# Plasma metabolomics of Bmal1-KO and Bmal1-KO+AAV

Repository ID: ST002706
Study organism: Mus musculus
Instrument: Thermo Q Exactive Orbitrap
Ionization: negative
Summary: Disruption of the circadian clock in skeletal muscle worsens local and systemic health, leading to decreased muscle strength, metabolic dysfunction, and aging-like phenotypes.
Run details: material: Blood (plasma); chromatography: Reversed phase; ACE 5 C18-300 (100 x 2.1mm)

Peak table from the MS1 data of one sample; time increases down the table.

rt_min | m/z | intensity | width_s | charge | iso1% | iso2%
0.75 | 608.512 | 4.8e5 | 2 | - | - | -
0.75 | 304.743 | 4.8e5 | 3 | - | - | -
0.75 | 312.774 | 4.7e5 | 2 | - | - | -
0.75 | 544.608 | 4.6e5 | 2 | - | - | -
0.75 | 356.756 | 4.3e5 | 2 | - | - | -
0.75 | 610.510 | 4.2e5 | 3 | - | - | -
0.75 | 610.599 | 4.1e5 | 2 | - | - | -
0.75 | 370.733 | 3.8e5 | 2 | - | - | -
0.75 | 614.594 | 3.6e5 | 2 | - | - | -
0.75 | 606.515 | 3.0e5 | 2 | - | - | -
0.75 | 582.599 | 3.0e5 | 2 | - | - | -
0.75 | 482.656 | 2.8e5 | 2 | - | - | -
0.75 | 612.506 | 2.4e5 | 2 | - | - | -
0.75 | 630.573 | 2.2e5 | 2 | - | - | -
0.75 | 844.428 | 1.8e5 | 2 | - | - | -
0.75 | 686.534 | 1.8e5 | 2 | - | - | -
0.75 | 870.346 | 1.8e5 | 2 | - | - | -
0.75 | 798.416 | 1.7e5 | 2 | - | - | -
0.75 | 490.644 | 1.4e5 | 2 | - | - | -
0.75 | 374.681 | 1.4e5 | 1 | - | - | -
0.75 | 734.461 | 1.3e5 | 2 | - | - | -
0.75 | 318.719 | 1.2e5 | 2 | - | - | -
0.75 | 548.556 | 1.2e5 | 3 | - | - | -
0.75 | 856.375 | 1.0e5 | 2 | - | - | -
0.75 | 358.753 | 9.5e4 | 1 | - | - | -
0.75 | 626.484 | 9.4e4 | 2 | - | - | -
0.75 | 240.839 | 9.1e4 | 2 | - | - | -
0.75 | 590.540 | 7.3e5 | 3 | - | - | -
0.75 | 238.842 | 5.4e5 | 3 | - | - | -
0.75 | 488.647 | 5.0e5 | 2 | - | - | -
0.75 | 476.711 | 4.7e5 | 3 | - | - | -
0.75 | 612.597 | 4.5e5 | 2 | - | - | -
0.75 | 242.790 | 4.5e5 | 4 | - | - | -
0.75 | 172.022 | 4.3e5 | 2 | - | - | -
0.75 | 628.574 | 3.7e5 | 3 | - | - | -
0.75 | 496.679 | 3.7e5 | 2 | - | - | -
0.75 | 554.638 | 3.2e5 | 2 | - | - | -
0.75 | 436.723 | 3.0e5 | 3 | - | - | -
0.75 | 366.738 | 3.0e5 | 2 | - | - | -
0.75 | 616.545 | 2.9e5 | 2 | - | - | -
